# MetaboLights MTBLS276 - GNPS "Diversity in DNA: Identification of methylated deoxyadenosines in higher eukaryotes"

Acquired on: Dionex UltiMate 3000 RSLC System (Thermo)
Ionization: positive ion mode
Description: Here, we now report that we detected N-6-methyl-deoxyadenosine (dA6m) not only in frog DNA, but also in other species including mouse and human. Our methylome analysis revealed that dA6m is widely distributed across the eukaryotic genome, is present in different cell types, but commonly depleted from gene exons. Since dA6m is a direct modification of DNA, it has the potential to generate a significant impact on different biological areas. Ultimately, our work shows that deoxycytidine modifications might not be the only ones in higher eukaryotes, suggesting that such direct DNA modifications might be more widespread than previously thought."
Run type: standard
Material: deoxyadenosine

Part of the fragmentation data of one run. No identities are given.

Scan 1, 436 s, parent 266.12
95.0857  423, 109.0648  488, 111.0441  427, 113.0598  616, 123.0805  999, 139.0752  425, 150.0771  430, 169.0863  573, 207.1369  502, 209.1176  727, 220.9065  759, 226.0015  733, 231.1389  440, 249.1489  599

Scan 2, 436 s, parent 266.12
89.0597  462, 111.0807  430, 113.0598  606, 123.0805  999, 137.0963  526, 150.0771  426, 169.0862  586, 198.0071  516, 206.0345  715, 207.1373  477, 220.9063  739, 224.0064  430, 226.0018  809, 249.1483  720

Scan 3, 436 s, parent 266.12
89.0596  469, 109.0649  465, 109.1014  463, 113.0602  619, 121.1014  450, 123.0804  929, 137.0961  563, 169.0860  487, 209.1176  553, 220.9064  650, 224.0071  391, 226.0012  999, 231.1385  474, 249.1494  529

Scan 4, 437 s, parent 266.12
73.0283  368, 89.0598  404, 95.0856  426, 109.0648  426, 113.0597  546, 121.1014  512, 123.0806  757, 137.0962  527, 206.0339  384, 209.1179  488, 220.9064  754, 224.0068  500, 226.0014  999, 231.1385  416

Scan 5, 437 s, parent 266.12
89.0597  467, 95.0855  420, 109.0646  450, 109.1013  404, 113.0598  471, 121.1011  503, 123.0802  999, 169.0858  623, 198.0069  592, 207.1375  451, 209.1169  450, 220.9063  736, 226.0007  962, 249.1485  446

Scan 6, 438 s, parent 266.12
95.0854  658, 109.0650  466, 109.1013  481, 113.0596  614, 121.1013  529, 123.0802  818, 137.0962  515, 169.0861  504, 202.8961  474, 206.0340  522, 207.1378  451, 220.9066  727, 226.0006  999, 249.1492  521

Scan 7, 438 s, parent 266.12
57.0701  301, 109.0649  398, 109.1014  458, 121.1012  421, 123.0803  680, 137.0596  356, 169.0860  871, 206.0341  332, 209.1171  320, 220.9061  539, 226.0013  746, 235.1096  999, 244.1147  495, 249.1843  326

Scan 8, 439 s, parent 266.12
57.0700  327, 89.0596  212, 95.0854  239, 109.0650  321, 121.1012  265, 123.0805  595, 150.0778  220, 169.0858  620, 220.9063  292, 224.0064  236, 226.0023  509, 226.1040  398, 235.1089  999, 244.1144  727

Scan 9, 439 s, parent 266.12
57.0702  265, 109.0648  303, 109.1016  313, 113.0599  234, 121.1010  340, 123.0804  519, 137.0961  226, 169.0860  552, 203.1437  240, 220.9063  290, 226.0018  409, 226.1035  393, 235.1087  999, 244.1146  551

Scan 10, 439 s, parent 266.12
57.0701  297, 97.0647  276, 113.0596  323, 121.1016  336, 123.0803  576, 169.0858  533, 196.0119  278, 209.1175  250, 220.9066  264, 226.0017  456, 226.1037  358, 235.1092  999, 244.1141  480, 249.1490  268

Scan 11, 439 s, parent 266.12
57.0702  300, 89.0597  208, 109.0648  225, 113.0598  276, 121.1012  238, 123.0806  559, 150.0775  169, 169.0855  567, 220.9062  210, 226.0013  396, 226.1032  293, 231.1378  159, 235.1090  999, 244.1143  521

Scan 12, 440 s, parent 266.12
57.0702  263, 95.0855  184, 109.0646  261, 113.0597  200, 121.1012  264, 123.0804  626, 137.0961  205, 169.0860  730, 198.0080  299, 220.9063  234, 226.0001  359, 226.1037  329, 235.1087  999, 244.1138  491

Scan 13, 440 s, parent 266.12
57.0702  232, 109.0647  158, 113.0597  189, 121.1011  144, 123.0808  315, 137.0963  128, 150.0776  121, 169.0862  416, 209.1178  134, 220.9065  173, 226.0015  354, 226.1040  304, 235.1091  999, 244.1145  354

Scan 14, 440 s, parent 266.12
57.0702  239, 89.0596  153, 109.0647  181, 109.1012  168, 123.0806  359, 123.1167  143, 169.0858  502, 209.1171  152, 220.9069  218, 224.0062  179, 226.0016  305, 226.1032  243, 235.1091  999, 244.1146  454

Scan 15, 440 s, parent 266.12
57.0701  219, 89.0597  161, 97.0648  189, 109.0648  184, 121.1012  192, 123.0807  299, 137.0963  169, 169.0857  513, 198.0076  176, 220.9063  270, 226.0017  350, 226.1039  212, 235.1094  999, 244.1140  468

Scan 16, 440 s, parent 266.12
57.0702  326, 109.0649  293, 111.0806  210, 121.1012  288, 123.0807  427, 169.0862  628, 207.1384  235, 209.1171  250, 220.9070  294, 225.9576  219, 226.0010  426, 226.1047  268, 235.1091  999, 244.1136  378

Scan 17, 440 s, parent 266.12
57.0702  319, 89.0597  229, 109.0648  263, 113.0597  253, 123.0805  594, 137.0962  229, 169.0856  652, 207.1378  221, 209.1172  273, 220.9056  315, 226.0013  421, 226.1037  338, 235.1089  999, 244.1142  668

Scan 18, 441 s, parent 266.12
57.0703  310, 109.0646  349, 109.1013  299, 121.1010  314, 123.0804  549, 169.0861  661, 198.0074  258, 209.1175  253, 220.9066  381, 226.0015  397, 226.1045  256, 235.1087  999, 244.1148  427, 249.1854  249

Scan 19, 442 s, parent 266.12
57.0701  328, 97.0648  263, 109.0651  371, 113.0596  261, 121.1013  346, 123.0807  747, 139.0755  276, 163.1120  286, 169.0860  735, 220.9055  441, 225.1961  999, 226.0009  635, 235.1083  459, 249.1492  269

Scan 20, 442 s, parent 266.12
57.0701  228, 97.0647  215, 109.0649  246, 113.0597  247, 121.1012  235, 123.0806  563, 169.0861  619, 198.0072  218, 209.1176  242, 220.9056  289, 224.0062  201, 225.1965  999, 226.0002  356, 235.1096  267

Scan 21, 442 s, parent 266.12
57.0700  199, 97.0647  155, 109.0649  186, 109.1013  169, 121.1012  195, 123.0805  449, 169.0859  556, 189.1280  176, 198.0075  164, 209.1179  162, 220.9063  210, 224.0075  195, 225.1962  999, 226.0022  445

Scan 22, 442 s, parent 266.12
95.0854  137, 109.0647  175, 109.1010  175, 113.0596  148, 121.1015  227, 123.0805  440, 139.0751  160, 169.0860  486, 198.0074  156, 220.9063  247, 224.0063  135, 225.1962  999, 226.0014  352, 249.1490  136

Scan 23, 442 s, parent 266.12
59.0493  124, 89.0596  126, 109.0647  197, 109.1012  139, 121.1012  172, 123.0804  294, 137.0962  155, 169.0859  344, 198.0076  133, 209.1177  174, 220.9060  228, 224.0066  124, 225.1962  999, 226.0011  296

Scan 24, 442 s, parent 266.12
59.0494  106, 95.0854  126, 109.0647  124, 109.1013  107, 121.0646  107, 121.1012  120, 123.0804  319, 137.0964  103, 169.0859  343, 206.0341  110, 220.9058  154, 224.0064  115, 225.1962  999, 226.0009  245

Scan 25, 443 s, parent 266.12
95.0855  140, 97.0650  120, 109.0648  161, 109.1013  145, 121.1012  177, 123.0806  412, 137.0960  154, 169.0858  389, 206.0345  121, 209.1167  181, 220.9066  176, 225.1963  999, 226.0005  226, 249.1858  117

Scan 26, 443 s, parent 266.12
89.0596  119, 97.0647  132, 109.0648  157, 109.1010  113, 113.0597  129, 121.0647  119, 121.1014  175, 123.0805  296, 169.0860  308, 198.0069  126, 209.1173  158, 220.9065  114, 225.1962  999, 226.0014  256

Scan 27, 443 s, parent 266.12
109.0648  163, 109.1011  122, 113.0599  161, 121.0654  175, 121.1014  167, 123.0806  280, 137.0962  120, 150.0780  114, 169.0858  271, 198.0066  135, 220.9065  188, 224.0069  121, 225.1963  999, 226.0014  287

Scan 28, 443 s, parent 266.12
109.0650  126, 111.0441  129, 121.0651  172, 121.1012  118, 123.0804  263, 169.0856  282, 189.1275  114, 198.0071  117, 209.1173  140, 220.9056  145, 224.0067  120, 225.1963  999, 226.0023  239, 249.1490  109

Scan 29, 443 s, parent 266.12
69.0335  147, 109.0649  200, 109.1011  151, 113.0598  153, 121.0647  260, 121.1012  232, 123.0807  375, 137.0962  138, 169.0863  422, 207.1380  140, 209.1182  136, 220.9063  156, 225.1960  999, 226.0009  265

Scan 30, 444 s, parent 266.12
69.0336  151, 109.0649  147, 109.1012  181, 113.0595  167, 121.0650  302, 121.1013  164, 123.0805  388, 169.0861  393, 209.1174  167, 220.9062  164, 224.0071  147, 225.1963  999, 226.0013  294, 249.1484  158

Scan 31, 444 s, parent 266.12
69.0335  164, 109.0647  204, 109.1012  142, 113.0597  157, 121.0650  355, 121.1011  193, 123.0804  392, 137.0962  143, 169.0860  293, 209.1177  158, 220.9062  198, 224.0072  152, 225.1962  999, 226.0015  281

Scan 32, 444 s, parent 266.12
69.0335  239, 89.0597  202, 95.0854  208, 109.0649  251, 109.1014  208, 113.0597  204, 121.0647  511, 121.1012  242, 123.0805  520, 139.0752  194, 169.0859  492, 220.9060  263, 225.1961  999, 226.0009  464

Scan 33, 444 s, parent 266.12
69.0334  292, 89.0596  297, 95.0856  264, 109.1012  327, 119.0857  272, 121.0651  697, 121.1011  294, 123.0802  614, 137.0962  257, 169.0859  602, 198.0076  242, 209.1166  234, 225.1962  999, 226.0009  540

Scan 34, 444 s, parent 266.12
59.0493  296, 69.0337  448, 109.0647  341, 109.1011  283, 111.0441  299, 113.0596  288, 121.0648  872, 121.1012  361, 123.0803  533, 169.0858  577, 209.1171  310, 220.9065  400, 225.1964  999, 226.0018  621

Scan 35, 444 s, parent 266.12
59.0494  360, 69.0335  343, 109.0648  304, 109.1014  353, 111.0441  279, 113.0597  266, 121.0647  999, 121.1013  329, 123.0805  517, 169.0855  457, 198.0074  252, 220.9064  325, 225.1961  927, 226.0006  597

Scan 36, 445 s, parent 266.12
59.0494  528, 69.0335  351, 109.1012  337, 111.0441  413, 113.0595  354, 121.0647  999, 121.1010  576, 123.0806  743, 169.0859  688, 198.0074  340, 220.9064  405, 224.0062  313, 225.1965  779, 226.0012  829

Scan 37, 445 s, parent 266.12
59.0494  325, 69.0334  388, 109.0649  365, 109.1012  310, 113.0600  305, 121.0647  999, 121.1010  382, 123.0806  765, 137.0960  274, 169.0862  538, 209.1170  283, 220.9064  302, 225.1961  580, 226.0012  494

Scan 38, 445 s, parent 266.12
59.0493  407, 69.0337  624, 89.0596  322, 109.0649  383, 109.1012  336, 111.0440  334, 121.0648  999, 121.1010  474, 123.0805  900, 169.0858  520, 198.0075  408, 220.9062  434, 225.1971  443, 226.0005  727

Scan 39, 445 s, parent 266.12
59.0494  520, 69.0335  483, 89.0595  345, 109.1014  507, 111.0440  335, 113.0597  353, 121.0651  999, 121.1012  453, 123.0804  799, 169.0860  643, 198.0067  371, 220.9068  419, 225.1963  337, 226.0013  858

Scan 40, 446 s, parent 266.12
59.0495  811, 95.0855  444, 109.1012  507, 111.0443  377, 121.0647  700, 123.0806  839, 137.0962  496, 150.0777  382, 169.0860  589, 198.0069  549, 220.9069  373, 224.0067  417, 226.0016  999, 247.1692  364

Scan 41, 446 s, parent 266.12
57.0700  437, 59.0494  999, 109.1013  403, 113.0597  344, 121.0649  588, 121.1014  619, 123.0807  736, 137.0961  397, 169.0855  492, 209.1178  324, 220.9059  427, 224.0063  364, 225.1489  409, 226.0012  738

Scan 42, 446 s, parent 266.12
59.0495  999, 95.0856  326, 109.1015  512, 111.0441  337, 121.0648  530, 121.1013  444, 123.0805  745, 137.0961  400, 169.0857  510, 220.9055  464, 225.1485  356, 226.0017  709, 249.1489  352, 249.1849  338

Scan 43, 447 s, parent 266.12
59.0495  999, 73.0284  345, 109.1012  338, 121.0650  566, 121.1014  496, 123.0804  592, 169.0860  525, 193.0859  402, 198.0077  363, 220.9059  500, 224.0067  334, 225.1481  586, 226.0011  919, 247.1696  384

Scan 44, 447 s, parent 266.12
59.0495  999, 109.1014  313, 113.0597  245, 115.1118  272, 121.0647  313, 121.1013  298, 123.0805  639, 137.0963  319, 169.0861  308, 209.1177  243, 220.9068  325, 225.1480  588, 226.0010  532, 247.1695  267

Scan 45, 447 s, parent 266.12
59.0495  999, 95.0856  255, 109.1011  335, 121.0649  330, 121.1009  330, 123.0804  523, 133.1013  252, 137.0962  251, 169.0859  283, 220.9068  260, 224.0067  285, 225.1480  487, 226.0009  497, 247.1702  302

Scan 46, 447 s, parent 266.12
59.0495  999, 109.1013  251, 111.0440  227, 113.0598  229, 121.1011  266, 123.0808  366, 137.0962  268, 150.0776  234, 169.0857  305, 209.1176  276, 220.9067  276, 225.1484  522, 226.0006  524, 247.1691  329

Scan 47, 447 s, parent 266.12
59.0494  999, 89.0596  225, 95.0856  230, 109.1012  255, 113.0598  200, 121.0652  252, 123.0803  366, 137.0963  221, 169.0858  310, 198.0070  206, 220.9064  250, 225.1484  416, 226.0011  468, 247.1698  209

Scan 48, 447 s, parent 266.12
59.0495  999, 109.0647  240, 109.1013  256, 121.0647  224, 123.0805  495, 137.0963  292, 169.0860  253, 198.0074  257, 220.9062  378, 225.1486  672, 225.9582  253, 226.0011  472, 247.1702  284, 249.1861  299

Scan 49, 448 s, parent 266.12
59.0495  999, 109.0648  215, 109.1012  246, 115.1118  234, 121.1012  243, 123.0805  448, 137.0961  285, 169.0862  241, 193.0861  218, 220.9061  280, 225.1483  545, 226.0019  559, 247.1696  350, 249.1846  252

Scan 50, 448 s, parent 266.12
57.0700  277, 59.0494  999, 109.0648  241, 109.1011  267, 121.1012  343, 123.0803  418, 137.0960  298, 169.0859  299, 198.0070  270, 209.1175  256, 220.9068  244, 225.1493  571, 226.0018  539, 247.1693  344

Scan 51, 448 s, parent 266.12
57.0702  200, 59.0495  999, 95.0855  245, 113.0599  220, 121.1012  283, 123.0808  463, 137.0968  298, 198.0071  243, 209.1180  240, 220.9068  264, 225.1490  503, 226.0014  450, 247.1695  300, 249.1851  228

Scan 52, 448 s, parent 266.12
59.0495  999, 109.1012  302, 113.0597  312, 121.1012  320, 123.0804  391, 137.0962  338, 198.0073  284, 209.1176  286, 220.9062  278, 224.0066  280, 225.1490  440, 226.0019  556, 247.1695  390, 249.1843  279

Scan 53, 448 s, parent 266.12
59.0494  999, 89.0597  271, 107.0493  270, 109.1012  297, 121.1013  311, 123.0806  575, 169.0862  255, 198.0067  232, 220.9064  224, 224.0071  243, 225.1479  371, 226.0006  587, 247.1687  327, 249.1834  367

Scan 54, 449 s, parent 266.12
59.0495  999, 95.0857  312, 107.0495  362, 109.0648  301, 109.1013  365, 121.1011  314, 123.0807  693, 137.0959  380, 169.0859  302, 198.0072  295, 225.1478  421, 226.0021  560, 247.1694  389, 249.1862  532

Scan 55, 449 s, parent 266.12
59.0494  999, 101.0598  320, 107.0493  727, 109.1011  415, 113.0595  462, 121.1015  357, 123.0803  519, 137.0963  347, 169.0860  344, 220.9061  353, 224.0068  311, 226.0013  631, 247.1694  541, 249.1854  436

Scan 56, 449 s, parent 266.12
59.0494  907, 107.0492  999, 109.0647  366, 109.1012  465, 111.0439  402, 121.1012  443, 123.0806  646, 137.0963  383, 198.0070  387, 220.9063  373, 224.0064  388, 226.0013  715, 247.1695  486, 249.1841  454

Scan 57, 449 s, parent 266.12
59.0495  525, 83.0490  374, 101.0598  273, 107.0493  999, 109.1013  318, 113.0597  291, 121.1013  298, 123.0806  560, 137.0963  342, 169.0864  311, 209.1177  265, 220.9062  271, 226.0019  580, 249.1856  323

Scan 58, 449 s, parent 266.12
59.0495  281, 69.0699  143, 83.0491  270, 101.0597  188, 107.0492  999, 111.0441  169, 121.1013  147, 123.0807  291, 137.0961  205, 169.0861  210, 209.1178  177, 220.9062  163, 226.0010  357, 249.1839  219

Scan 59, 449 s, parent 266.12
59.0495  177, 71.0492  170, 83.0491  254, 101.0598  203, 107.0492  999, 109.1010  139, 113.0598  146, 121.1014  144, 123.0807  231, 137.0960  111, 169.0858  124, 209.1168  111, 226.0013  299, 249.1845  169

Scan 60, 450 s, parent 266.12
59.0495  145, 71.0493  151, 83.0491  313, 101.0598  173, 107.0492  999, 109.1013  125, 111.0439  122, 113.0597  105, 121.0646  98, 121.1011  132, 123.0802  178, 137.0963  104, 226.0011  248, 249.1849  154

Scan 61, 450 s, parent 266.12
59.0493  100, 71.0493  174, 83.0492  281, 101.0599  178, 107.0492  999, 109.1012  141, 111.0440  92, 121.1011  112, 123.0807  182, 169.0857  96, 209.1174  95, 226.0011  128, 247.1699  108, 249.1850  113

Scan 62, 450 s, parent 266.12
71.0493  169, 83.0491  264, 101.0598  202, 107.0492  999, 109.1013  103, 111.0440  81, 121.1014  105, 123.0803  103, 159.0804  91, 169.0863  107, 198.0071  81, 219.1742  83, 226.0009  135, 249.1858  104

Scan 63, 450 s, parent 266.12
71.0492  154, 83.0492  267, 101.0598  141, 107.0492  999, 109.1014  91, 111.0440  89, 113.0598  86, 121.1015  87, 123.0804  143, 159.0804  74, 161.0807  79, 198.0063  72, 226.0010  114, 249.1849  96

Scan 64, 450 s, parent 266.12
71.0492  184, 83.0492  290, 95.0854  82, 101.0598  201, 107.0492  999, 111.0441  87, 113.0595  80, 121.0648  78, 121.1016  102, 123.0804  164, 169.0866  87, 198.0070  79, 226.0009  168, 249.1845  81

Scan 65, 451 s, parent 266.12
71.0492  150, 83.0491  280, 101.0598  204, 107.0492  999, 109.1013  77, 111.0440  65, 113.0601  68, 121.1011  69, 123.0805  118, 149.0598  64, 159.0804  84, 169.0861  69, 226.0006  128, 249.1852  92

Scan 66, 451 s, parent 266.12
71.0492  136, 83.0492  241, 101.0598  213, 107.0492  999, 109.1015  97, 113.0597  76, 121.1015  88, 123.0804  104, 149.0601  76, 159.0801  78, 169.0867  72, 198.0063  70, 226.0002  92, 249.1849  104

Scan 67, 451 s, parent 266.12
71.0492  155, 83.0492  280, 101.0598  199, 107.0492  999, 109.1013  87, 113.0595  71, 121.1014  79, 123.0803  119, 137.0960  73, 159.0805  89, 161.0807  70, 169.0856  66, 226.0008  132, 249.1854  102

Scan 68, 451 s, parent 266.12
69.0698  63, 71.0493  186, 83.0492  249, 101.0598  229, 107.0492  999, 109.1014  133, 121.1012  93, 123.0803  126, 137.0959  63, 149.0600  71, 159.0803  118, 161.0808  69, 226.0011  176, 249.1855  96

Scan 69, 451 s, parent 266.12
71.0492  181, 83.0492  260, 101.0598  218, 107.0492  999, 109.1011  83, 121.0644  78, 121.1011  95, 123.0804  131, 137.0962  76, 159.0807  120, 161.0815  92, 224.0067  86, 226.0006  145, 249.1846  84

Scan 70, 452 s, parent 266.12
71.0491  127, 83.0493  284, 101.0599  214, 107.0492  999, 109.1010  88, 113.0596  85, 121.0645  87, 121.1012  90, 123.0807  111, 149.0597  83, 198.0071  90, 224.0067  93, 226.0013  180, 249.1864  102

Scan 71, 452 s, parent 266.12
71.0492  165, 83.0492  248, 95.0855  82, 101.0597  193, 107.0492  999, 109.1009  89, 121.0647  77, 121.1012  143, 123.0805  167, 127.1116  103, 159.0801  95, 198.0070  77, 226.0014  149, 249.1853  127

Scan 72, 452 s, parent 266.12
71.0492  156, 83.0491  269, 101.0599  201, 107.0492  999, 109.1014  150, 113.0599  107, 121.1010  126, 123.0803  205, 137.0961  89, 149.0600  105, 159.0804  110, 161.0811  92, 226.0016  200, 249.1851  159

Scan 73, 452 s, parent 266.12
69.0699  91, 71.0493  185, 83.0492  324, 95.0853  99, 101.0598  201, 107.0492  999, 109.1012  169, 121.1013  119, 123.0803  180, 127.1117  110, 137.0960  107, 224.0063  91, 226.0013  214, 249.1846  121

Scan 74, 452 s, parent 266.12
71.0495  154, 83.0491  283, 101.0599  210, 107.0492  999, 109.1013  173, 121.0647  122, 121.1011  149, 123.0804  304, 127.1117  116, 137.0959  123, 198.0070  122, 224.0066  125, 226.0015  242, 249.1861  151

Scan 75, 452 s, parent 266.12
71.0491  192, 83.0493  290, 95.0853  175, 101.0597  215, 107.0492  999, 109.1012  226, 113.0596  146, 121.1014  221, 123.0806  288, 123.1166  153, 127.1120  231, 224.0058  158, 226.0013  340, 249.1853  278

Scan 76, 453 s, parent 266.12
83.0493  318, 95.0855  183, 101.0599  252, 107.0492  999, 109.1011  378, 113.0598  189, 121.1012  294, 123.0804  329, 127.1117  182, 169.0860  237, 198.0068  237, 224.0064  194, 226.0017  469, 249.1856  266

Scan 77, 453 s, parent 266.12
83.0492  344, 89.0595  197, 95.0858  289, 101.0597  311, 107.0492  999, 109.1012  291, 113.0597  236, 121.1011  276, 123.0804  502, 127.1119  366, 137.0963  233, 198.0069  202, 226.0014  476, 249.1850  383

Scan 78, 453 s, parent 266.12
69.0699  267, 83.0492  341, 95.0855  338, 107.0493  999, 109.1010  391, 119.0857  258, 121.1012  366, 123.0802  500, 127.1117  241, 137.0961  231, 209.1168  296, 220.9064  236, 226.0003  450, 249.1856  315

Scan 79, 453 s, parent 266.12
83.0491  314, 107.0492  999, 109.1012  426, 113.0597  279, 119.0854  277, 121.1013  481, 123.0803  711, 127.1118  343, 169.0861  285, 196.0117  279, 198.0074  284, 224.0066  335, 226.0020  709, 249.1845  379

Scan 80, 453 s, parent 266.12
95.0855  412, 107.0493  999, 109.0649  379, 109.1010  723, 113.0596  400, 121.1010  543, 123.0803  738, 127.1117  616, 169.0866  346, 189.1277  355, 200.0229  348, 224.0072  486, 226.0010  850, 249.1856  463

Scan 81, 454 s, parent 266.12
95.0855  407, 107.0492  999, 109.1013  675, 113.0597  429, 121.1012  423, 123.0806  720, 127.1117  590, 137.0964  342, 139.0753  332, 169.0860  357, 189.1274  325, 198.0068  478, 226.0007  981, 249.1855  626

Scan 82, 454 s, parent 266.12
95.0856  697, 107.0492  933, 109.1014  764, 113.0600  367, 119.0858  378, 121.1011  660, 123.0806  999, 127.1114  571, 196.0117  359, 198.0070  427, 209.1176  422, 224.0059  552, 226.0010  994, 249.1855  836

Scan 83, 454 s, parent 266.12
89.0595  475, 95.0856  479, 107.0494  891, 109.0649  459, 109.1015  860, 121.1012  733, 123.0804  835, 127.1116  599, 169.0863  479, 198.0073  495, 209.1177  462, 220.9060  443, 226.0014  999, 249.1846  738

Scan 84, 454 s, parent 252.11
107.0856  55, 109.1015  58, 113.0598  59, 123.0805  69, 125.0961  101, 136.0619  999, 137.0963  58, 155.1067  52, 175.1482  69, 177.1276  75, 193.1588  107, 211.9775  59, 217.1590  160, 235.1693  97

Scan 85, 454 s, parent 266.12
107.0493  860, 109.0649  429, 109.1013  757, 121.1012  496, 123.0804  916, 127.1118  601, 137.0963  540, 169.0858  441, 198.0070  680, 207.1376  422, 209.1176  480, 220.9068  429, 226.0006  999, 249.1849  921

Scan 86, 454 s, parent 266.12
57.0700  356, 69.0699  402, 95.0854  556, 107.0491  651, 109.0650  407, 109.1012  759, 121.1013  712, 123.0806  999, 137.0962  368, 198.0069  503, 220.9067  435, 224.0068  464, 226.0015  942, 249.1846  565

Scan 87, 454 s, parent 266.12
57.0701  347, 69.0699  369, 95.0854  395, 107.0493  646, 107.0856  353, 109.0649  382, 109.1013  746, 121.1012  419, 123.0805  800, 127.1119  370, 150.0778  373, 224.0068  524, 226.0018  999, 249.1859  611

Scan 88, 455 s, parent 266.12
107.0492  512, 109.0649  356, 109.1013  653, 111.0802  416, 113.0597  475, 121.1012  684, 123.0806  792, 137.0963  503, 169.0861  352, 207.1383  355, 209.1176  420, 224.0069  355, 226.0014  999, 249.1849  565

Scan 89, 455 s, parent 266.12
57.0700  439, 107.0492  498, 109.0648  383, 109.1013  673, 121.1011  473, 123.0804  799, 123.1168  427, 137.0962  478, 169.0861  417, 198.0070  491, 209.1173  428, 224.0067  506, 226.0011  999, 249.1836  651

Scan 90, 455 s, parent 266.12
57.0702  407, 89.0597  345, 95.0855  341, 107.0493  428, 107.0857  306, 109.1011  515, 113.0598  446, 121.1013  498, 123.0805  736, 137.0961  391, 169.0862  457, 224.0065  305, 226.0009  999, 249.1849  744

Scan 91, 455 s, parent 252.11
107.0855  68, 109.1013  59, 121.1012  64, 123.0804  65, 125.0961  110, 135.0806  64, 136.0618  999, 137.0961  60, 159.1168  69, 175.1480  95, 177.1275  95, 193.1589  114, 217.1588  302, 235.1694  143
